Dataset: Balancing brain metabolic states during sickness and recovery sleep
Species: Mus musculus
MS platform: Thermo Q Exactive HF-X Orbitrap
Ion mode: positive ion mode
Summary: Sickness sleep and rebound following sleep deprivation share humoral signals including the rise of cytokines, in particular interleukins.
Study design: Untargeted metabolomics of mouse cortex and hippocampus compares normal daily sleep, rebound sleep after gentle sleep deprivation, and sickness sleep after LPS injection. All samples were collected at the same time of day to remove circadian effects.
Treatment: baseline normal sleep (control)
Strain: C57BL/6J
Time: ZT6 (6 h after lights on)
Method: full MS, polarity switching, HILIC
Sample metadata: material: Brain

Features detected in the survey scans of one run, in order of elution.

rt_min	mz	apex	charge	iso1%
12.45	204.1230	1.2e5	-	-
12.45	539.1618	1.2e5	-	-
12.47	176.9668	1.2e6	-	-
12.47	100.1120	2.4e5	-	-
12.47	205.0859	2.2e5	-	-
12.51	193.9755	3.8e5	-	-
12.53	352.9223	5.3e5	-	-
12.53	176.9780	4.3e5	-	-
12.53	194.0055	1.6e5	-	-
12.55	212.0695	3.5e5	-	-
12.55	352.9536	1.7e5	-	-
12.58	176.9757	1.4e6	-	-
12.58	176.9673	1.2e6	-	-
12.58	352.9475	5.9e5	-	-
12.58	194.0030	5.2e5	-	-
12.58	352.8800	3.5e5	-	-
12.58	176.9851	2.0e5	-	-
12.60	176.9784	3.8e5	-	-
12.60	176.2886	1.4e5	-	-
12.60	352.9547	1.3e5	-	-
12.60	239.1485	1.3e5	-	-
12.60	214.1017	1.2e5	-	-
12.60	250.9998	1.2e5	-	-
12.60	138.1124	1.2e5	-	-
12.62	135.1015	3.4e6	-	-
12.62	152.1281	1.8e6	-	-
12.62	176.9912	5.1e5	-	-
12.64	98.9841	1.8e6	-	-
12.64	212.0694	3.6e5	-	-
12.64	188.1645	1.3e5	-	-
12.66	122.0811	3.0e6	-	-
12.66	193.9928	4.4e5	-	-
12.66	176.9797	2.7e5	-	-
12.66	86.0964	1.9e5	-	-
12.66	352.9921	1.5e5	-	-
12.66	226.1072	1.2e5	-	-
12.66	216.1674	1.2e5	-	-
12.68	212.0890	4.6e5	-	-
12.68	212.1217	1.7e5	-	-
12.68	194.0212	1.6e5	-	-
12.68	116.1069	1.4e5	-	-
12.68	176.0920	1.2e5	-	-
12.70	135.1015	3.2e6	-	-
12.70	234.1851	1.3e5	-	-
12.73	122.0811	3.0e6	-	-
12.73	176.9668	1.1e6	-	-
12.75	176.9675	1.3e6	-	-
12.75	212.0901	5.1e5	-	-
12.75	193.9931	4.8e5	-	-
12.75	95.9966	2.8e5	-	-
12.77	902.7954	2.0e5	-	-
12.79	136.0757	1.4e5	-	-
12.79	90.0550	1.2e5	-	-
12.83	135.1015	3.2e6	-	-
12.83	149.0259	1.4e5	-	-
12.83	159.1572	1.3e5	-	-
12.85	83.0855	1.4e5	-	-
12.85	253.1796	1.4e5	-	-
12.85	125.0596	1.3e5	-	-
12.87	902.8085	2.9e5	-	-
12.87	233.1898	1.3e5	-	-
12.88	124.0968	2.1e6	-	-
12.88	72.0807	4.9e5	-	-
12.90	194.0066	1.6e5	-	-
12.90	352.9556	1.5e5	-	-
12.90	174.1126	1.3e5	-	-
12.92	98.9841	1.9e6	-	-
12.92	742.8180	1.2e5	-	-
12.94	132.1019	2.6e6	-	-
12.94	128.1069	2.4e6	-	-
12.94	176.9841	1.8e5	-	-
12.96	902.7956	1.5e5	-	-
12.98	124.0968	2.2e6	-	-
12.98	212.0896	5.2e5	-	-
13.00	198.9531	3.4e6	-	-
13.00	176.9666	1.4e6	-	-
13.00	176.9898	9.5e5	-	-
13.00	352.9227	6.2e5	-	-
13.00	95.9966	2.6e5	-	-
13.01	122.0811	3.1e6	-	-
13.01	132.1019	2.4e6	-	-
13.01	256.1652	2.5e5	-	-
13.03	136.1121	1.5e5	-	-
13.03	512.8787	1.4e5	-	-
13.03	167.1431	1.4e5	-	-
13.05	128.1069	2.3e6	-	-
13.05	176.9540	4.1e5	-	-
13.05	319.8883	1.6e5	-	-
13.07	495.8523	1.7e5	-	-
13.07	123.0844	1.6e5	-	-
13.07	129.1022	1.4e5	-	-
13.07	176.2882	1.3e5	-	-
13.09	135.1015	3.4e6	-	-
13.09	176.9667	1.2e6	-	-
13.09	193.9929	4.9e5	-	-
13.09	336.9145	4.4e5	-	-
13.09	142.0863	1.6e5	-	-
13.11	176.9843	2.5e5	-	-
13.11	123.0552	1.2e5	-	-
13.13	212.1055	1.3e5	-	-
13.16	536.8843	8.4e5	-	-
13.16	365.2065	1.8e5	-	-
13.16	551.8692	1.7e5	-	-
13.16	85.0508	1.3e5	-	-
13.18	132.1019	2.3e6	-	-
13.20	212.0702	3.4e5	-	-
13.20	352.9181	2.2e5	-	-
13.20	125.0597	1.4e5	-	-
13.22	98.9841	1.7e6	-	-
13.22	193.9762	3.0e5	-	-
13.22	125.1001	1.6e5	-	-
13.22	888.8124	1.5e5	-	-
13.22	163.0389	1.3e5	-	-
13.22	371.3149	1.3e5	-	-
13.24	176.9525	8.1e5	-	-
13.24	352.9231	5.8e5	-	-
13.24	212.0901	5.1e5	-	-
13.24	176.9886	3.9e5	-	-
13.24	352.8815	3.0e5	-	-
13.26	712.8480	2.8e5	-	-
13.26	176.9290	1.3e5	-	-
13.26	102.0549	1.3e5	-	-
13.28	122.0811	2.8e6	-	-
13.28	277.1989	1.5e5	-	-
13.30	128.1069	1.9e6	-	-
13.30	416.8810	1.3e5	-	-
13.35	176.9900	8.2e5	-	-
13.35	352.9884	3.1e5	-	-
13.35	136.0757	1.4e5	-	-
13.35	164.1645	1.2e5	-	-
13.35	750.7896	1.2e5	-	-
13.37	728.8065	1.1e6	-	-
13.37	147.1015	1.3e5	-	-
13.39	124.0968	2.2e6	-	-
13.39	152.1281	1.8e6	-	-
13.39	193.9935	3.4e5	-	-
13.41	352.9227	6.6e5	-	-
13.41	176.9770	5.6e5	-	-
13.41	212.0891	5.0e5	-	-
13.41	193.9928	4.4e5	-	-
13.41	194.0044	2.1e5	-	-
13.43	132.1019	2.2e6	-	-
13.43	902.7947	1.8e5	-	-
13.46	124.0968	2.2e6	-	-
13.46	128.1069	1.9e6	-	-
13.46	176.9667	9.5e5	-	-
13.46	212.0700	3.5e5	-	-
13.48	122.0811	2.9e6	-	-
13.48	176.9525	8.3e5	-	-
13.48	352.8815	3.1e5	-	-
13.48	212.1025	3.0e5	-	-
13.50	198.9531	3.4e6	-	-
13.50	331.0904	2.0e5	-	-
13.52	137.1034	1.2e6	-	-
13.52	90.0945	7.3e5	-	-
13.52	119.0854	3.3e5	-	-
13.52	858.9819	1.7e5	-	-
13.54	507.0543	7.6e5	-	-
13.54	683.0177	3.6e5	-	-
13.54	352.9883	3.1e5	-	-
13.54	162.0759	1.2e5	-	-
13.56	122.0811	2.9e6	-	-
13.56	193.9925	3.5e5	-	-
13.56	158.1175	1.2e5	-	-
13.56	314.9435	1.2e5	-	-
13.58	176.9900	7.7e5	-	-
13.58	212.0900	3.7e5	-	-
13.61	98.9841	1.5e6	-	-
13.61	193.9931	3.5e5	-	-
13.61	147.1127	1.5e5	-	-
13.63	176.9669	8.9e5	-	-
13.63	194.0204	2.6e5	-	-
13.65	215.0941	2.2e5	-	-
13.67	132.1018	2.5e6	-	-
13.67	124.0968	2.4e6	-	-
13.67	212.0997	5.2e5	-	-
13.69	785.8236	1.4e5	-	-
13.71	592.8335	3.2e6	-	-
13.71	433.8962	2.5e6	-	-
13.71	768.7972	1.4e6	-	-
13.71	274.9590	1.2e6	-	-
13.71	944.7609	5.3e5	-	-
13.71	609.8600	4.4e5	-	-
13.71	212.0701	3.2e5	-	-
13.71	352.8815	2.6e5	-	-
13.71	673.7949	2.5e5	-	-
13.71	832.7319	2.4e5	-	-
13.71	614.8157	2.1e5	-	-
13.71	259.9367	1.8e5	-	-
13.71	84.0443	1.6e5	-	-
13.71	85.0508	1.3e5	-	-
13.71	792.7428	1.2e5	-	-
13.73	417.8649	1.3e6	-	-
13.73	176.9522	7.7e5	-	-
13.73	434.8915	4.7e5	-	-
13.73	193.9759	2.7e5	-	-
13.73	212.1039	1.6e5	-	-
13.74	593.8278	4.0e5	1	31
13.74	262.8880	1.4e5	-	-
13.74	416.8701	1.4e5	-	-
13.74	100.1120	1.2e5	-	-
13.74	129.0545	1.2e5	-	-
13.76	98.9841	1.8e6	-	-
13.76	176.9663	8.6e5	-	-
13.76	790.7791	1.2e5	-	-
13.78	185.1271	9.5e5	-	-
13.78	752.7660	1.6e5	-	-
13.80	236.2218	1.6e5	-	-
13.82	496.8358	3.4e5	-	-
13.82	339.9029	1.9e5	-	-
13.84	513.8626	3.2e6	-	-
13.84	176.9906	7.4e5	-	-
13.84	194.0193	2.8e5	-	-
13.86	354.9252	1.3e6	-	-
13.86	848.7634	1.1e6	-	-
13.86	689.8262	8.9e5	-	-
13.86	672.7996	7.0e5	-	-
13.86	212.1010	5.9e5	-	-
13.86	212.1196	3.4e5	-	-
13.86	518.8179	2.4e5	-	-
13.86	104.1069	2.1e5	-	-
13.86	342.8542	2.0e5	-	-
13.86	694.7817	1.5e5	-	-
13.86	515.8670	1.3e5	-	-
13.88	132.1019	2.3e6	-	-
13.88	152.1281	1.7e6	-	-
13.88	352.9886	2.6e5	-	-
13.88	865.7897	2.0e5	-	-
13.88	572.8148	1.4e5	-	-
13.88	138.1124	1.3e5	-	-
13.89	176.9796	2.5e5	-	-
13.89	188.1645	1.2e5	-	-
13.91	175.1189	1.7e5	-	-
13.93	176.9668	1.0e6	-	-
13.93	114.0549	1.5e5	-	-
13.93	176.0919	1.2e5	-	-
13.95	212.0894	4.9e5	-	-
13.95	193.9930	4.1e5	-	-
13.95	185.1218	2.5e5	-	-
13.95	167.1037	2.3e5	-	-
13.97	176.9517	7.7e5	-	-
13.97	184.1302	4.6e5	-	-
13.97	212.0700	3.3e5	-	-
13.97	193.9757	2.7e5	-	-
13.97	138.1053	2.6e5	-	-
13.99	135.1015	3.1e6	-	-
13.99	184.1238	1.4e6	-	-
13.99	97.1011	1.3e5	-	-
14.01	217.1069	3.0e6	-	-
14.01	83.0491	1.3e5	-	-
14.01	280.0343	1.3e5	-	-
14.03	132.1018	2.5e6	-	-
14.03	185.1225	1.7e5	-	-
14.04	195.1227	3.2e5	-	-
14.04	185.1471	1.2e5	-	-
14.06	122.0811	2.9e6	-	-
14.06	98.9841	1.7e6	-	-
14.06	352.9223	5.5e5	-	-
14.06	212.0893	4.5e5	-	-
14.06	193.9928	3.6e5	-	-
14.06	175.1077	1.7e5	-	-
14.06	888.8117	1.5e5	-	-
14.06	200.1725	1.3e5	-	-
14.08	119.0855	3.4e5	-	-
14.10	124.0968	2.6e6	-	-
14.10	176.9897	8.1e5	-	-
14.10	212.1195	3.5e5	-	-
14.10	352.9870	3.2e5	-	-
14.10	352.9515	2.3e5	-	-
14.10	212.1029	2.0e5	-	-
14.16	132.1018	2.5e6	-	-
14.16	199.9871	2.3e6	-	-
14.16	176.9911	6.0e5	-	-
14.18	98.9841	1.4e6	-	-
14.18	176.9522	7.9e5	-	-
14.18	392.2872	1.4e5	-	-
14.18	351.9508	1.3e5	-	-
14.18	118.1225	1.2e5	-	-
14.19	176.9669	9.3e5	-	-
14.19	176.9637	3.0e5	-	-
14.21	135.1015	3.1e6	-	-
14.21	193.9928	3.8e5	-	-
14.21	905.7732	1.2e5	-	-
14.25	176.9668	8.1e5	-	-
14.25	176.9898	7.4e5	-	-
14.25	352.9898	2.7e5	-	-
14.25	95.9966	2.4e5	-	-
14.25	163.0389	1.4e5	-	-
14.27	128.1069	1.9e6	-	-
14.27	124.0869	1.6e6	-	-
14.27	176.9649	5.2e5	-	-
14.27	212.1210	3.4e5	-	-
14.29	176.9783	3.3e5	-	-
14.29	194.0206	2.7e5	-	-
14.29	212.1046	1.3e5	-	-
14.33	176.9667	8.6e5	-	-
14.33	176.9521	7.2e5	-	-
14.34	122.0811	2.9e6	-	-
14.34	176.9674	1.0e6	-	-
14.34	212.0899	5.4e5	-	-
14.34	193.9930	4.4e5	-	-
14.34	535.8881	2.5e5	-	-
14.36	132.1019	2.3e6	-	-
14.36	180.0866	1.5e5	-	-
14.36	897.8523	1.2e5	-	-
14.38	125.1001	1.3e5	-	-
14.40	176.9896	7.0e5	-	-
14.40	125.0597	1.3e5	-	-
14.46	98.9841	1.6e6	-	-
14.46	352.9524	1.8e5	-	-
14.48	176.9523	7.5e5	-	-
14.48	176.9638	3.1e5	-	-
14.48	882.8304	1.7e5	-	-
14.48	194.0049	1.4e5	-	-
14.49	176.9668	8.1e5	-	-
14.49	193.9934	3.0e5	-	-
14.51	176.9892	5.5e5	-	-
14.51	176.9623	1.6e5	-	-
14.53	128.1069	1.6e6	-	-
14.53	176.9511	6.0e5	-	-
14.53	156.9906	1.5e5	-	-
14.55	352.9871	3.1e5	-	-
14.57	135.1015	3.0e6	-	-
14.57	124.0869	1.5e6	-	-
14.57	212.0893	4.3e5	-	-
14.57	596.8512	1.6e5	-	-
14.57	347.0764	1.4e5	-	-
14.59	122.0811	2.9e6	-	-
14.59	132.1019	2.5e6	-	-
14.59	152.1281	1.9e6	-	-
14.61	212.0695	3.3e5	-	-
14.61	352.8801	2.9e5	-	-
14.63	178.9753	1.4e6	-	-
14.63	193.9934	3.2e5	-	-
14.64	176.9665	8.5e5	-	-
14.64	352.9225	5.5e5	-	-
14.64	352.9226	5.0e5	-	-
14.64	193.9928	3.2e5	-	-
14.66	95.9965	2.4e5	-	-
14.68	122.0811	2.8e6	-	-
14.68	176.9902	7.7e5	-	-
14.68	212.1195	3.5e5	-	-
14.68	194.0192	2.8e5	-	-
14.74	176.9527	7.0e5	-	-
14.76	98.9841	1.6e6	-	-
14.76	212.0902	4.4e5	-	-
14.76	215.0941	2.0e5	-	-
14.79	213.0947	3.8e5	-	-
14.81	132.1019	2.4e6	-	-
14.81	147.1127	1.4e5	-	-
14.83	122.0811	2.8e6	-	-
14.83	212.1210	2.6e5	-	-
14.85	116.1069	1.6e5	-	-
14.85	173.1171	1.2e5	-	-
14.87	176.9516	6.9e5	-	-
14.89	183.0802	1.2e5	-	-
14.91	124.0869	1.6e6	-	-
14.91	553.8450	1.6e5	-	-
14.91	99.0553	1.5e5	-	-
14.92	176.9908	6.4e5	-	-
14.92	345.0713	1.8e5	-	-
14.96	98.9841	1.4e6	-	-
14.96	194.0208	2.1e5	-	-
14.96	95.9966	2.0e5	-	-
14.96	194.0048	1.8e5	-	-
14.98	552.8443	2.1e6	-	-
14.98	352.8805	3.1e5	-	-
14.98	193.9756	2.7e5	-	-
14.98	390.8905	1.9e5	-	-
14.98	551.8694	1.5e5	-	-
15.00	904.7699	7.7e5	-	-
15.00	352.9476	4.9e5	-	-
15.00	219.9940	1.9e5	-	-
15.00	136.0618	1.8e5	-	-
15.00	130.9665	1.5e5	-	-
15.02	176.9513	6.4e5	-	-
15.04	176.9896	7.3e5	-	-
15.04	194.0193	2.6e5	-	-
15.06	124.0869	1.3e6	-	-
15.06	91.0542	9.2e5	-	-
15.06	212.1024	2.8e5	-	-
15.06	88.0763	1.8e5	-	-
15.06	408.8543	1.2e5	-	-
15.06	212.1043	1.2e5	-	-
15.07	176.9785	2.9e5	-	-
15.07	253.9643	2.5e5	-	-
15.07	352.8838	2.5e5	-	-
15.07	90.0549	1.3e5	-	-
15.07	204.1230	1.2e5	-	-
15.09	176.9848	1.7e5	-	-
15.11	98.9842	1.5e6	-	-
15.11	136.0757	1.3e5	-	-
15.11	282.9910	1.3e5	-	-
15.15	122.0812	2.6e6	-	-
15.15	394.8909	9.9e5	-	-
15.15	176.9903	7.2e5	-	-
15.15	95.9965	1.8e5	-	-
15.17	135.1015	3.0e6	-	-
15.17	124.0968	2.5e6	-	-
15.17	143.1066	1.5e6	-	-
